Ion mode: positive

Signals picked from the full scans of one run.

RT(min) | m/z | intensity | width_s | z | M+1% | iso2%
15.37 | 703.662 | 2.4e1 | 6 | - | - | -
15.38 | 575.522 | 4.6e1 | 4 | - | - | -
15.38 | 649.638 | 4.3e1 | 4 | - | - | -
15.38 | 480.460 | 3.7e1 | 7 | - | - | -
15.39 | 594.582 | 8.5e1 | 6 | - | - | -
15.39 | 568.580 | 8.4e1 | 3 | - | - | -
15.39 | 676.659 | 5.8e1 | 9 | - | - | -
15.39 | 188.974 | 1.7e1 | 5 | - | - | -
15.40 | 532.475 | 4.8e1 | 5 | - | - | -
15.40 | 471.343 | 2.4e1 | 3 | - | - | -
15.40 | 508.489 | 8.0e1 | 17 | - | - | -
15.40 | 144.985 | 7.9e1 | 36 | - | - | -
15.40 | 302.905 | 2.6e1 | 5 | - | - | -
15.41 | 567.563 | 5.7e1 | 4 | - | - | -
15.41 | 706.708 | 3.1e1 | 8 | - | - | -
15.42 | 674.666 | 6.1e1 | 9 | - | - | -
15.42 | 572.498 | 3.9e1 | 6 | - | - | -
15.42 | 708.699 | 2.4e1 | 5 | - | - | -
15.42 | 183.964 | 2.4e1 | 7 | - | - | -
15.43 | 627.578 | 3.3e1 | 3 | - | - | -
15.44 | 588.554 | 8.4e1 | 5 | - | - | -
15.44 | 678.678 | 6.0e1 | 8 | - | - | -
15.44 | 658.637 | 5.2e1 | 6 | - | - | -
15.44 | 165.992 | 5.0e1 | 9 | - | - | -
15.44 | 690.685 | 4.9e1 | 5 | 1 | 65 | -
15.45 | 664.661 | 6.0e1 | 6 | - | - | -
15.45 | 537.531 | 5.1e1 | 4 | - | - | -
15.45 | 482.470 | 5.0e1 | 5 | - | - | -
15.45 | 138.983 | 4.6e1 | 7 | - | - | -
15.45 | 625.656 | 4.5e1 | 5 | - | - | -
15.45 | 125.974 | 1.9e1 | 4 | - | - | -
15.45 | 599.591 | 1.8e1 | 4 | - | - | -
15.45 | 664.495 | 1.5e1 | 6 | - | - | -
15.46 | 624.625 | 7.6e1 | 5 | - | - | -
15.46 | 539.537 | 7.1e1 | 4 | - | - | -
15.46 | 577.558 | 6.2e1 | 5 | - | - | -
15.46 | 546.503 | 6.9e1 | 6 | - | - | -
15.46 | 383.280 | 6.0e1 | 4 | - | - | -
15.46 | 619.599 | 5.6e1 | 6 | - | - | -
15.46 | 681.686 | 3.0e1 | 5 | - | - | -
15.46 | 154.987 | 1.1e1 | 4 | - | - | -
15.47 | 630.598 | 7.0e1 | 4 | - | - | -
15.47 | 541.553 | 5.5e1 | 6 | - | - | -
15.47 | 494.468 | 5.5e1 | 6 | - | - | -
15.47 | 603.555 | 5.2e1 | 3 | - | - | -
15.47 | 621.623 | 5.0e1 | 8 | - | - | -
15.48 | 145.964 | 5.7e1 | 3 | - | - | -
15.48 | 103.961 | 2.4e1 | 7 | - | - | -
15.48 | 721.761 | 1.8e1 | 6 | - | - | -
15.49 | 100.957 | 2.7e1 | 3 | - | - | -
15.50 | 636.636 | 9.4e1 | 8 | - | - | -
15.50 | 498.507 | 7.5e1 | 5 | - | - | -
15.50 | 646.622 | 7.2e1 | 5 | - | - | -
15.50 | 142.995 | 6.1e1 | 10 | - | - | -
15.50 | 115.966 | 6.1e1 | 16 | - | - | -
15.50 | 101.963 | 1.5e1 | 4 | - | - | -
15.51 | 517.430 | 1.7e1 | 6 | - | - | -
15.52 | 704.694 | 6.1e1 | 9 | - | - | -
15.52 | 644.604 | 6.1e1 | 4 | - | - | -
15.52 | 581.567 | 6.0e1 | 4 | - | - | -
15.52 | 670.604 | 5.1e1 | 5 | - | - | -
15.52 | 523.485 | 5.1e1 | 3 | - | - | -
15.52 | 178.992 | 1.8e1 | 5 | - | - | -
15.53 | 700.666 | 6.0e1 | 6 | - | - | -
15.53 | 688.670 | 5.1e1 | 5 | - | - | -
15.53 | 587.539 | 4.0e1 | 8 | - | - | -
15.53 | 101.011 | 3.7e1 | 6 | - | - | -
15.53 | 667.679 | 3.4e1 | 5 | - | - | -
15.54 | 510.495 | 9.4e1 | 4 | 1 | 47 | -
15.54 | 560.513 | 8.3e1 | 7 | - | - | -
15.54 | 565.546 | 6.8e1 | 7 | - | - | -
15.54 | 726.666 | 3.2e1 | 3 | - | - | -
15.55 | 521.477 | 3.4e1 | 7 | - | - | -
15.55 | 724.650 | 2.0e1 | 5 | - | - | -
15.56 | 648.644 | 7.7e1 | 5 | - | - | -
15.56 | 443.324 | 1.8e1 | 5 | - | - | -
15.57 | 496.488 | 7.7e1 | 15 | - | - | -
15.57 | 456.460 | 3.1e1 | 4 | - | - | -
15.57 | 147.931 | 2.2e1 | 3 | - | - | -
15.57 | 743.632 | 1.0e1 | 5 | - | - | -
15.57 | 630.596 | 8.6e1 | 8 | - | - | -
15.57 | 658.619 | 7.7e1 | 5 | - | - | -
15.57 | 494.472 | 6.5e1 | 3 | - | - | -
15.58 | 605.583 | 6.2e1 | 5 | - | - | -
15.58 | 544.485 | 3.1e1 | 5 | - | - | -
15.58 | 478.441 | 2.8e1 | 5 | - | - | -
15.58 | 466.410 | 2.0e1 | 2 | - | - | -
15.58 | 719.673 | 1.7e1 | 5 | - | - | -
15.58 | 244.882 | 1.2e1 | 3 | - | - | -
15.59 | 582.599 | 8.2e1 | 6 | - | - | -
15.59 | 591.568 | 6.7e1 | 5 | - | - | -
15.59 | 633.610 | 5.4e1 | 16 | - | - | -
15.59 | 100.012 | 5.4e1 | 6 | - | - | -
15.59 | 313.239 | 1.3e1 | 5 | - | - | -
15.60 | 607.594 | 7.5e1 | 7 | - | - | -
15.60 | 553.558 | 7.1e1 | 4 | - | - | -
15.60 | 672.645 | 6.0e1 | 8 | - | - | -
15.60 | 570.495 | 4.7e1 | 6 | - | - | -
15.60 | 654.633 | 4.7e1 | 5 | - | - | -
15.60 | 718.715 | 4.6e1 | 3 | - | - | -
15.61 | 628.578 | 6.9e1 | 5 | - | - | -
15.61 | 482.469 | 5.6e1 | 5 | - | - | -
15.61 | 670.623 | 5.2e1 | 4 | - | - | -
15.61 | 677.678 | 4.9e1 | 8 | - | - | -
15.61 | 706.712 | 3.6e1 | 3 | - | - | -
15.61 | 245.881 | 3.1e1 | 6 | - | - | -
15.61 | 113.961 | 1.4e1 | 4 | - | - | -
15.62 | 534.495 | 8.7e1 | 5 | - | - | -
15.62 | 662.663 | 8.2e1 | 6 | - | - | -
15.62 | 551.533 | 7.5e1 | 4 | - | - | -
15.62 | 498.502 | 6.2e1 | 12 | - | - | -
15.62 | 722.720 | 3.2e1 | 4 | - | - | -
15.62 | 634.631 | 9.4e1 | 4 | - | - | -
15.62 | 674.639 | 6.4e1 | 5 | - | - | -
15.62 | 523.502 | 5.5e1 | 7 | - | - | -
15.62 | 575.536 | 4.5e1 | 8 | - | - | -
15.62 | 486.485 | 1.7e1 | 4 | - | - | -
15.62 | 103.954 | 1.6e1 | 6 | - | - | -
15.63 | 603.547 | 5.7e1 | 5 | - | - | -
15.63 | 704.713 | 5.1e1 | 7 | - | - | -
15.63 | 665.657 | 4.2e1 | 5 | - | - | -
15.64 | 223.995 | 7.4e1 | 4 | - | - | -
15.64 | 186.987 | 7.1e1 | 5 | - | - | -
15.64 | 145.961 | 5.5e1 | 5 | - | - | -
15.64 | 142.991 | 5.3e1 | 6 | - | - | -
15.64 | 675.670 | 3.8e1 | 6 | - | - | -
15.64 | 533.472 | 2.8e1 | 4 | - | - | -
15.65 | 508.482 | 9.0e1 | 16 | - | - | -
15.65 | 494.476 | 5.9e1 | 6 | - | - | -
15.65 | 518.468 | 4.7e1 | 4 | - | - | -
15.65 | 125.976 | 1.5e1 | 6 | - | - | -
15.66 | 644.613 | 6.8e1 | 8 | - | - | -
15.66 | 555.569 | 4.8e1 | 6 | - | - | -
15.66 | 484.475 | 4.2e1 | 4 | - | - | -
15.66 | 730.725 | 3.5e1 | 8 | - | - | -
15.66 | 527.560 | 2.9e1 | 4 | - | - | -
15.66 | 712.648 | 2.6e1 | 4 | - | - | -
15.67 | 560.520 | 8.4e1 | 5 | - | - | -
15.67 | 567.563 | 7.6e1 | 5 | - | - | -
15.67 | 688.668 | 6.1e1 | 7 | - | - | -
15.67 | 146.985 | 3.6e1 | 7 | - | - | -
15.67 | 110.017 | 2.4e1 | 5 | - | - | -
15.67 | 545.480 | 2.2e1 | 4 | - | - | -
15.67 | 101.004 | 1.9e1 | 5 | - | - | -
15.68 | 616.584 | 9.5e1 | 26 | - | - | -
15.68 | 470.473 | 4.6e1 | 13 | - | - | -
15.68 | 284.919 | 2.2e1 | 5 | - | - | -
15.68 | 458.462 | 1.4e1 | 4 | - | - | -
15.68 | 512.511 | 8.7e1 | 5 | - | - | -
15.68 | 676.663 | 8.2e1 | 14 | - | - | -
15.68 | 577.546 | 6.7e1 | 3 | - | - | -
15.68 | 595.580 | 6.1e1 | 3 | - | - | -
15.68 | 482.465 | 5.3e1 | 5 | - | - | -
15.68 | 601.548 | 4.2e1 | 6 | - | - | -
15.68 | 147.933 | 2.0e1 | 3 | - | - | -
15.69 | 591.566 | 6.6e1 | 5 | - | - | -
15.69 | 586.532 | 5.9e1 | 9 | - | - | -
15.69 | 100.011 | 4.5e1 | 5 | - | - | -
15.69 | 495.473 | 3.0e1 | 6 | - | - | -
15.70 | 610.617 | 8.8e1 | 12 | - | - | -
15.70 | 558.515 | 4.1e1 | 3 | - | - | -
15.70 | 114.017 | 2.1e1 | 6 | - | - | -
15.70 | 138.971 | 2.1e1 | 3 | - | - | -
15.70 | 490.425 | 2.0e1 | 6 | - | - | -
15.70 | 742.730 | 1.9e1 | 5 | - | - | -
15.71 | 630.591 | 8.0e1 | 3 | - | - | -
15.71 | 569.569 | 5.7e1 | 6 | - | - | -
15.71 | 521.474 | 4.1e1 | 3 | - | - | -
15.71 | 711.635 | 1.6e1 | 6 | - | - | -
15.72 | 595.589 | 6.0e1 | 5 | - | - | -
15.72 | 243.888 | 4.4e1 | 3 | - | - | -
15.72 | 657.607 | 3.0e1 | 4 | - | - | -
15.73 | 624.641 | 9.1e1 | 10 | - | - | -
15.73 | 549.518 | 6.2e1 | 8 | - | - | -
15.73 | 273.265 | 3.4e1 | 3 | - | - | -
15.73 | 100.955 | 1.7e1 | 4 | - | - | -
15.73 | 223.993 | 7.0e1 | 5 | - | - | -
15.73 | 653.641 | 3.7e1 | 7 | - | - | -
15.73 | 486.485 | 2.2e1 | 4 | - | - | -
15.73 | 170.099 | 1.7e1 | 4 | - | - | -
15.74 | 706.711 | 4.8e1 | 3 | - | - | -
15.74 | 584.609 | 4.4e1 | 2 | - | - | -
15.74 | 728.680 | 2.2e1 | 6 | - | - | -
15.75 | 186.986 | 6.6e1 | 4 | - | - | -
15.75 | 603.563 | 5.6e1 | 11 | - | - | -
15.75 | 689.649 | 4.0e1 | 4 | - | - | -
15.75 | 504.431 | 2.6e1 | 3 | - | - | -
15.75 | 483.481 | 2.0e1 | 5 | - | - | -
15.76 | 551.539 | 8.2e1 | 8 | - | - | -
15.76 | 686.646 | 5.7e1 | 5 | - | - | -
15.77 | 579.555 | 8.6e1 | 5 | - | - | -
15.77 | 512.518 | 8.0e1 | 13 | - | - | -
15.77 | 678.680 | 6.7e1 | 5 | - | - | -
15.77 | 113.017 | 6.1e1 | 5 | - | - | -
15.77 | 651.655 | 5.9e1 | 3 | - | - | -
15.77 | 145.961 | 4.7e1 | 4 | - | - | -
15.77 | 665.682 | 3.7e1 | 3 | - | - | -
15.77 | 478.443 | 2.8e1 | 4 | - | - | -
15.77 | 507.504 | 1.5e1 | 3 | - | - | -
15.78 | 676.675 | 8.0e1 | 10 | - | - | -
